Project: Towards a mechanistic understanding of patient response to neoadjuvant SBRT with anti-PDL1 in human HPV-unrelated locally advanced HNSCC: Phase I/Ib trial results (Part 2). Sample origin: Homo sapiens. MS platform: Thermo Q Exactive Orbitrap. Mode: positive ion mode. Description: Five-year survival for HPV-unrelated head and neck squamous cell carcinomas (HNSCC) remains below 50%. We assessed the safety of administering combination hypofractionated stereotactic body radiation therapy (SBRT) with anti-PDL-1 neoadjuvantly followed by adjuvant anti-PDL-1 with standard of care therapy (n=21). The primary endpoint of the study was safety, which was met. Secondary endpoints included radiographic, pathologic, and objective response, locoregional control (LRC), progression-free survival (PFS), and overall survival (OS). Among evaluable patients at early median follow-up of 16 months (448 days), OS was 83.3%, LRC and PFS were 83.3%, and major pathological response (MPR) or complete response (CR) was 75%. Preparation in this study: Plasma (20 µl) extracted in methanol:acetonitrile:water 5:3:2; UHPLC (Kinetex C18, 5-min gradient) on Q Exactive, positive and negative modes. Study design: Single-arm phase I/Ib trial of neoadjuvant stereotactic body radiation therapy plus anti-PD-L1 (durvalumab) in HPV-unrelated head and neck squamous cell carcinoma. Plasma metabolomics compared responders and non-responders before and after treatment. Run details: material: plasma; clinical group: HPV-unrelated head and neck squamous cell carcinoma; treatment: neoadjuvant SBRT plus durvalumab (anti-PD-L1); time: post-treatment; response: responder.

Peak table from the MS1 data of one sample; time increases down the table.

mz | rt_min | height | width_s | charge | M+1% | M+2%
190.979 | 1.35 | 1.8e5 | 17 | - | - | -
131.974 | 1.35 | 1.2e5 | 38 | - | - | -
510.861 | 1.35 | 1.2e5 | 19 | - | - | -
192.976 | 1.35 | 1.0e5 | 14 | - | - | -
125.529 | 1.35 | 3.2e4 | 9 | - | - | -
211.131 | 1.35 | 2.0e4 | 4 | - | - | -
183.138 | 1.35 | 2.0e4 | 3 | - | - | -
148.977 | 1.35 | 7.2e4 | 31 | - | - | -
151.950 | 1.35 | 5.0e4 | 13 | - | - | -
188.998 | 1.35 | 2.6e4 | 12 | - | - | -
114.971 | 1.35 | 1.9e4 | 3 | - | - | -
112.076 | 1.35 | 1.8e4 | 6 | - | - | -
116.966 | 1.36 | 5.2e4 | 20 | - | - | -
384.965 | 1.36 | 4.5e4 | 16 | - | - | -
88.023 | 1.36 | 3.1e4 | 14 | - | - | -
102.535 | 1.36 | 2.4e4 | 5 | - | - | -
254.113 | 1.36 | 2.1e4 | 8 | - | - | -
165.091 | 1.37 | 1.7e4 | 3 | - | - | -
167.977 | 1.38 | 1.4e5 | 16 | - | - | -
134.972 | 1.38 | 1.4e5 | 49 | - | - | -
140.982 | 1.38 | 1.3e5 | 16 | - | - | -
194.975 | 1.38 | 7.1e4 | 15 | - | - | -
153.948 | 1.38 | 3.4e4 | 15 | - | - | -
142.985 | 1.38 | 2.8e4 | 4 | - | - | -
164.995 | 1.38 | 2.8e4 | 11 | - | - | -
204.967 | 1.38 | 2.1e4 | 4 | - | - | -
109.515 | 1.39 | 6.4e4 | 34 | - | - | -
169.997 | 1.39 | 2.9e4 | 22 | - | - | -
97.514 | 1.39 | 5.4e4 | 30 | - | - | -
362.983 | 1.40 | 1.3e5 | 26 | - | - | -
149.953 | 1.40 | 8.1e4 | 12 | - | - | -
205.016 | 1.40 | 3.9e4 | 23 | - | - | -
162.002 | 1.40 | 3.6e4 | 18 | - | - | -
167.963 | 1.40 | 2.7e4 | 15 | - | - | -
192.990 | 1.40 | 2.6e4 | 10 | - | - | -
380.010 | 1.40 | 2.0e5 | 25 | - | - | -
161.003 | 1.40 | 4.4e4 | 15 | - | - | -
250.038 | 1.40 | 2.5e4 | 4 | - | - | -
121.971 | 1.40 | 2.4e4 | 11 | - | - | -
162.998 | 1.41 | 3.7e5 | 15 | - | - | -
190.993 | 1.41 | 3.1e5 | 15 | - | - | -
112.519 | 1.41 | 5.4e4 | 3 | - | - | -
118.967 | 1.41 | 3.5e4 | 35 | - | - | -
350.029 | 1.41 | 3.4e4 | 14 | - | - | -
157.994 | 1.41 | 2.8e4 | 6 | - | - | -
77.999 | 1.41 | 2.6e4 | 20 | - | - | -
191.993 | 1.41 | 2.1e4 | 3 | - | - | -
171.993 | 1.42 | 3.1e5 | 41 | - | - | -
108.517 | 1.42 | 1.5e5 | 37 | - | - | -
141.979 | 1.42 | 1.3e5 | 17 | - | - | -
156.966 | 1.42 | 3.6e4 | 20 | - | - | -
694.713 | 1.42 | 2.7e4 | 11 | - | - | -
230.070 | 1.42 | 2.6e4 | 12 | - | - | -
356.010 | 1.42 | 2.2e4 | 4 | - | - | -
137.987 | 1.42 | 3.2e5 | 26 | - | - | -
130.966 | 1.42 | 1.1e5 | 37 | - | - | -
99.014 | 1.42 | 4.9e4 | 7 | - | - | -
139.123 | 1.42 | 2.8e4 | 3 | - | - | -
193.989 | 1.42 | 2.5e4 | 20 | - | - | -
199.988 | 1.43 | 3.8e5 | 26 | - | - | -
138.986 | 1.43 | 1.7e5 | 21 | - | - | -
236.039 | 1.43 | 1.1e5 | 21 | - | - | -
176.972 | 1.43 | 9.0e4 | 17 | - | - | -
208.045 | 1.43 | 8.7e4 | 16 | - | - | -
227.982 | 1.43 | 7.6e4 | 18 | - | - | -
143.997 | 1.43 | 6.5e4 | 34 | - | - | -
207.016 | 1.43 | 4.0e4 | 16 | - | - | -
140.962 | 1.43 | 3.4e4 | 31 | - | - | -
173.081 | 1.43 | 2.8e4 | 5 | - | - | -
136.062 | 1.43 | 2.8e4 | 15 | - | - | -
149.988 | 1.43 | 2.7e4 | 2 | - | - | -
163.998 | 1.43 | 2.6e4 | 8 | - | - | -
143.107 | 1.43 | 2.6e4 | 5 | - | - | -
208.039 | 1.43 | 2.4e4 | 5 | - | - | -
137.096 | 1.43 | 2.1e4 | 3 | - | - | -
221.060 | 1.43 | 4.4e4 | 14 | - | - | -
189.997 | 1.43 | 3.1e4 | 14 | - | - | -
381.013 | 1.43 | 3.0e4 | 13 | - | - | -
98.955 | 1.43 | 2.9e4 | 23 | - | - | -
204.967 | 1.43 | 2.5e4 | 3 | - | - | -
135.117 | 1.43 | 2.2e4 | 7 | - | - | -
85.028 | 1.43 | 2.2e4 | 12 | - | - | -
147.065 | 1.44 | 2.6e4 | 6 | - | - | -
250.147 | 1.44 | 2.3e4 | 4 | - | - | -
730.746 | 1.45 | 2.8e4 | 13 | - | - | -
186.956 | 1.45 | 1.9e5 | 26 | - | - | -
821.888 | 1.45 | 3.8e4 | 6 | - | - | -
249.040 | 1.45 | 2.9e4 | 7 | - | - | -
240.055 | 1.45 | 2.6e4 | 4 | - | - | -
154.967 | 1.46 | 7.8e4 | 35 | - | - | -
99.014 | 1.46 | 4.0e4 | 9 | - | - | -
127.039 | 1.46 | 2.9e4 | 49 | - | - | -
126.055 | 1.46 | 2.7e4 | 33 | - | - | -
125.060 | 1.46 | 2.7e4 | 17 | - | - | -
94.065 | 1.46 | 2.4e4 | 8 | - | - | -
132.065 | 1.46 | 2.3e4 | 5 | - | - | -
305.967 | 1.46 | 2.3e4 | 3 | - | - | -
104.107 | 1.46 | 2.8e5 | 14 | - | - | -
210.024 | 1.46 | 1.6e5 | 14 | - | - | -
143.118 | 1.46 | 7.2e4 | 15 | - | - | -
